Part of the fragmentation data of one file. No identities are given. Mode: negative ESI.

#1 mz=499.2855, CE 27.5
[55.018, 6] [137.060, 3] [166.063, 1] [167.071, 3] [204.078, 1] [251.072, 3] [253.088, 2] [265.087, 1] [266.094, 2] [267.103, 3] [279.102, 1] [281.082, 10] [295.097, 7] [296.103, 3] [354.220, 7] [385.254, 3] [401.248, 2] [414.221, 3] [429.243, 10] [430.246, 2] [455.296, 2] [499.285, 100]

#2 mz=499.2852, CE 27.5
[55.018, 6] [137.059, 2] [167.069, 1] [179.071, 1] [252.079, 2] [253.086, 2] [267.102, 2] [281.083, 9] [282.086, 1] [295.098, 5] [329.187, 2] [354.219, 8] [363.231, 1] [385.254, 5] [401.247, 3] [414.221, 6] [427.302, 1] [429.244, 11] [430.249, 1] [443.258, 1] [455.296, 2] [499.285, 100]

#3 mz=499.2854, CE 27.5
[55.018, 5] [137.060, 3] [167.070, 1] [251.072, 1] [253.087, 3] [267.102, 2] [278.096, 2] [280.074, 1] [281.082, 10] [295.097, 11] [296.103, 2] [354.220, 10] [363.233, 1] [385.254, 7] [386.258, 1] [401.249, 3] [414.220, 7] [429.243, 15] [430.246, 2] [443.261, 2] [455.296, 3] [499.285, 100]

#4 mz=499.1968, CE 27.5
[57.033, 13] [61.987, 6] [75.007, 9] [125.023, 100] [137.023, 8] [161.023, 43] [269.045, 4] [287.056, 8]

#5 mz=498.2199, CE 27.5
[61.987, 100]

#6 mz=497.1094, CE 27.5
[57.033, 12] [61.987, 58] [109.028, 14] [123.008, 13] [125.023, 100] [134.036, 19] [137.023, 30] [141.018, 14] [151.003, 15] [151.039, 16] [153.019, 27] [161.024, 23] [174.031, 15] [175.039, 28] [177.019, 35] [199.040, 33] [201.018, 12] [209.045, 14] [217.050, 51] [241.050, 23] [303.050, 13] [321.061, 23]

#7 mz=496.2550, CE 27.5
[61.987, 100] [145.029, 5] [209.117, 8] [210.121, 5] [211.133, 11] [212.137, 9] [433.260, 6]

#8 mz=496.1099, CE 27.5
[61.987, 100]

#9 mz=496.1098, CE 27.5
[61.987, 100] [119.049, 5] [151.003, 12] [271.061, 18] [433.113, 8]

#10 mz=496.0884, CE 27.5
[95.013, 10] [109.028, 19] [123.008, 22] [125.023, 100] [126.027, 8] [137.024, 53] [161.024, 14] [164.035, 31] [165.019, 11] [166.998, 18] [168.006, 19] [169.013, 96] [170.017, 11] [177.019, 10] [181.013, 10] [190.014, 10] [200.034, 13] [208.025, 60] [269.045, 9] [326.068, 15] [344.077, 37] [496.089, 12]

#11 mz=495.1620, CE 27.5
[59.012, 16] [71.013, 11] [89.023, 8] [101.023, 6] [108.044, 9] [136.076, 14] [162.055, 5] [253.098, 4] [271.109, 100] [272.112, 8] [495.162, 5]

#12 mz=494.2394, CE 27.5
[61.987, 100] [183.139, 4] [211.133, 7]

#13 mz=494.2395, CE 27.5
[61.987, 100] [145.028, 6] [431.243, 5]

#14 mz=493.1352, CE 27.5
[57.033, 5] [83.013, 4] [125.023, 100] [135.044, 26] [149.023, 9] [167.034, 7] [205.050, 5] [315.014, 6] [330.039, 4] [331.082, 24]

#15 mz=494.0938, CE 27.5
[61.987, 100] [125.023, 5] [137.023, 4] [227.034, 6] [229.050, 6] [255.030, 9] [257.045, 14] [284.033, 11] [285.040, 10] [431.098, 18]

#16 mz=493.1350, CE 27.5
[57.033, 12] [125.023, 100] [135.044, 5] [331.046, 4] [493.134, 4]

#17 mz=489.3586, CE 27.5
[59.012, 1] [268.111, 1] [269.083, 1] [371.294, 1] [489.359, 100]

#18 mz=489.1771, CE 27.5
[57.033, 12] [61.987, 13] [105.033, 4] [121.029, 14] [125.023, 100] [136.016, 10] [137.023, 6] [151.039, 13] [161.024, 42] [201.113, 6] [269.046, 4] [287.056, 13] [305.066, 8] [327.124, 19]

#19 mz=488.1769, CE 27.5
[61.987, 100] [125.023, 5]

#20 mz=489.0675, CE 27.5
[69.942, 10] [83.012, 9] [95.013, 10] [111.008, 37] [113.023, 10] [125.023, 100] [137.023, 14] [139.003, 47] [153.018, 11] [154.998, 15] [157.013, 20] [161.024, 11] [165.018, 10] [166.998, 8] [169.013, 70] [177.019, 13] [191.034, 9] [201.003, 11] [233.045, 8] [301.035, 8] [319.045, 12] [337.057, 9]

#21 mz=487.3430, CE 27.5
[409.312, 1] [421.310, 1] [487.343, 100]

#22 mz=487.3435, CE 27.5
[59.012, 1] [487.343, 100]

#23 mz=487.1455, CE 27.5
[119.049, 100] [120.052, 5] [163.039, 70] [487.146, 11]

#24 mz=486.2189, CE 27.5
[61.987, 100] [253.087, 4] [310.121, 9] [325.144, 20]

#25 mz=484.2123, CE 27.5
[58.028, 13] [61.987, 9] [74.023, 31] [86.024, 10] [87.055, 6] [99.055, 28] [128.034, 67] [135.055, 6] [141.066, 6] [143.045, 99] [146.045, 9] [153.066, 7] [160.006, 27] [167.045, 6] [177.033, 10] [179.045, 20] [210.088, 18] [254.078, 34] [272.089, 47] [288.066, 16] [306.076, 100] [307.079, 6]

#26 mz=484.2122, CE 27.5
[58.028, 14] [74.023, 29] [86.023, 10] [87.055, 14] [99.055, 24] [127.050, 6] [128.034, 75] [135.056, 6] [141.066, 8] [143.045, 97] [146.045, 7] [153.066, 6] [160.006, 28] [167.045, 6] [177.033, 8] [179.045, 19] [210.088, 16] [254.078, 28] [272.089, 43] [288.065, 11] [306.076, 100] [307.079, 6]

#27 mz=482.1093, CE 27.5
[57.033, 4] [106.065, 100] [107.068, 4] [125.023, 30] [137.024, 6] [150.055, 43] [161.024, 11] [194.045, 90] [195.049, 5] [269.045, 10] [305.067, 13]

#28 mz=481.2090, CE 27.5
[71.012, 9] [106.065, 19] [109.028, 10] [125.023, 23] [135.044, 92] [136.053, 10] [150.055, 8] [175.076, 8] [176.083, 43] [177.019, 10] [177.091, 69] [189.019, 11] [194.045, 16] [217.014, 16] [257.155, 14] [274.157, 55] [275.165, 100] [276.168, 8] [341.066, 11] [357.061, 19] [393.138, 9] [481.208, 10]

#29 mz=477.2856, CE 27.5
[117.034, 18] [119.049, 22] [145.029, 100] [146.032, 5] [163.039, 14] [331.249, 5] [477.286, 31]

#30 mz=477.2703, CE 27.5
[59.013, 100] [61.987, 9] [71.013, 60] [73.028, 18] [83.013, 7] [85.028, 20] [89.023, 19] [99.008, 7] [101.023, 32] [105.018, 5] [113.023, 28] [119.034, 7] [125.023, 9] [151.003, 7] [161.044, 30] [179.107, 11] [183.138, 13] [197.117, 21] [287.020, 24] [315.015, 15] [417.249, 70] [418.252, 9]

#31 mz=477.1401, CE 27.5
[57.033, 7] [83.013, 8] [119.049, 4] [125.023, 100] [149.023, 12] [167.034, 8] [189.055, 5] [287.020, 5] [315.087, 16]

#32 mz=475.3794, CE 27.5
[69.207, 9] [98.206, 2] [340.121, 1] [404.855, 1] [475.379, 100]

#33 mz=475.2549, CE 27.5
[59.013, 100] [71.012, 8] [89.023, 10] [101.023, 4] [113.023, 4] [125.023, 5] [300.027, 5]

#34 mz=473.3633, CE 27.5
[87.044, 1] [473.363, 100]

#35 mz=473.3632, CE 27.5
[473.363, 100]

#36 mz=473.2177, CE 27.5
[59.012, 100]

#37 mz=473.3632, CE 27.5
[171.044, 1] [243.771, 1] [269.082, 3] [473.363, 100]

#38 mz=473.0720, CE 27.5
[123.008, 19] [124.016, 11] [125.023, 33] [139.039, 13] [149.024, 6] [151.003, 10] [153.018, 35] [165.019, 4] [166.026, 8] [167.034, 100] [168.037, 4] [169.013, 41] [177.018, 6] [319.046, 56] [320.049, 6]

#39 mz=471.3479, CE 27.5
[471.348, 100]

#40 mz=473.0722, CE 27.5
[83.013, 4] [123.008, 19] [124.016, 10] [125.023, 32] [139.039, 13] [149.024, 7] [151.003, 14] [153.018, 33] [165.019, 4] [166.026, 13] [167.034, 100] [168.038, 4] [169.013, 41] [177.018, 5] [319.046, 62] [320.049, 5]

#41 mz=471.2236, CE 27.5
[57.033, 8] [59.013, 100] [71.013, 4] [113.023, 5] [119.049, 11] [125.023, 69] [137.024, 7] [145.029, 5] [161.024, 23] [163.039, 5] [169.013, 23] [249.149, 76] [250.153, 8] [287.056, 4]

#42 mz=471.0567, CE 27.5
[125.023, 35] [137.023, 5] [151.003, 14] [153.018, 10] [165.018, 7] [175.003, 16] [178.998, 19] [191.034, 9] [193.013, 100] [194.017, 5] [215.034, 7] [257.045, 5] [301.035, 17] [319.046, 23]

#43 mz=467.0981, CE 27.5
[57.033, 16] [83.012, 5] [105.033, 5] [109.028, 10] [125.023, 83] [133.028, 9] [135.044, 78] [137.023, 29] [139.039, 5] [161.023, 38] [165.018, 5] [175.040, 10] [179.034, 100] [203.034, 13] [285.076, 5] [305.066, 25] [467.097, 7]

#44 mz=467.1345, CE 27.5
[79.018, 7] [149.060, 7] [193.050, 9] [253.123, 9] [297.113, 100] [298.117, 11]

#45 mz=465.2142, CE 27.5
[71.013, 5] [101.023, 4] [135.044, 56] [164.047, 9] [174.068, 25] [175.076, 6] [189.091, 4] [258.162, 100] [259.169, 39] [284.090, 6] [301.181, 6] [318.028, 6] [421.223, 13] [465.211, 5]

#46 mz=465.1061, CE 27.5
[57.033, 8] [125.023, 80] [151.003, 10] [152.011, 9] [153.018, 6] [169.013, 7] [175.039, 5] [178.997, 10] [217.050, 7] [259.061, 10] [272.027, 6] [273.030, 9] [275.056, 8] [285.040, 25] [303.051, 9] [316.023, 11] [317.026, 13] [318.028, 29] [319.036, 7] [437.108, 17] [447.090, 6] [465.101, 100]

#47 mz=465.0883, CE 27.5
[59.013, 5] [71.013, 21] [115.003, 35] [123.008, 5] [125.023, 6] [133.013, 100] [151.003, 6] [169.013, 9] [331.067, 29]

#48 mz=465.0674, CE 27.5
[110.000, 9] [125.023, 18] [139.003, 17] [151.003, 16] [152.011, 8] [165.990, 14] [178.998, 18] [215.034, 7] [243.030, 8] [259.025, 11] [271.024, 13] [272.027, 8] [273.030, 8] [287.020, 37] [288.024, 10] [315.014, 47] [316.021, 16] [317.026, 15] [318.028, 26] [332.017, 100] [333.023, 22] [465.061, 85]

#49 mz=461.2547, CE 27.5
[117.033, 5] [132.020, 5] [133.028, 17] [134.036, 46] [135.044, 18] [137.024, 8] [145.028, 8] [149.060, 6] [160.016, 38] [161.023, 20] [175.039, 89] [176.042, 4] [178.026, 5] [179.034, 8] [193.050, 24] [285.207, 11] [315.015, 7] [429.227, 5] [461.254, 100]

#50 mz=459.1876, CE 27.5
[59.013, 100] [71.013, 40] [73.028, 9] [85.028, 4] [89.023, 63] [97.028, 4] [99.008, 14] [101.023, 18] [113.023, 5] [121.101, 22] [125.023, 20] [131.034, 10] [149.045, 26] [165.091, 13] [191.056, 8] [233.066, 10] [293.088, 13]

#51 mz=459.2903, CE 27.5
[107.049, 33] [163.112, 100] [164.115, 7] [283.170, 24] [295.170, 9] [459.291, 76]

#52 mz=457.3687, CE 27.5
[57.033, 1] [69.140, 4] [313.254, 1] [457.369, 100]

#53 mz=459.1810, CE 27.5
[55.018, 6] [57.033, 7] [79.018, 12] [145.028, 4] [149.060, 13] [167.070, 11] [171.044, 5] [193.050, 19] [203.070, 7] [253.123, 11] [279.087, 9] [297.113, 79] [298.117, 9] [383.164, 5] [459.181, 100]

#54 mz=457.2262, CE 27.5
[99.925, 5] [115.920, 100] [116.920, 5] [116.928, 7] [172.954, 6]

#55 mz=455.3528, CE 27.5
[281.248, 1] [455.353, 100]

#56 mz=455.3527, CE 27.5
[407.331, 1] [455.353, 100]

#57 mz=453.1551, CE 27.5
[57.033, 14] [83.012, 6] [105.033, 4] [125.023, 100] [137.023, 16] [161.023, 41]

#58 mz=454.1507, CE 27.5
[59.012, 7] [99.080, 26] [167.070, 100] [168.074, 5] [286.072, 4] [290.067, 7] [394.129, 11] [454.150, 100]

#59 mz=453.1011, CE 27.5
[78.958, 97] [110.898, 6] [110.984, 100]

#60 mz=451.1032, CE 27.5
[57.033, 13] [83.013, 6] [93.033, 5] [109.028, 7] [117.034, 7] [119.049, 23] [125.023, 100] [137.023, 50] [139.039, 9] [145.028, 20] [161.023, 26] [163.039, 15] [165.018, 28] [167.034, 9] [179.034, 7] [219.065, 7] [269.082, 13] [281.082, 8] [285.076, 8] [305.066, 62] [306.069, 7] [451.104, 7]

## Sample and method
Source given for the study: Morella rubra
Acquired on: Q Exactive
Project: Reference metabolome of Morella rubra, several tissues, redundant spectra removed
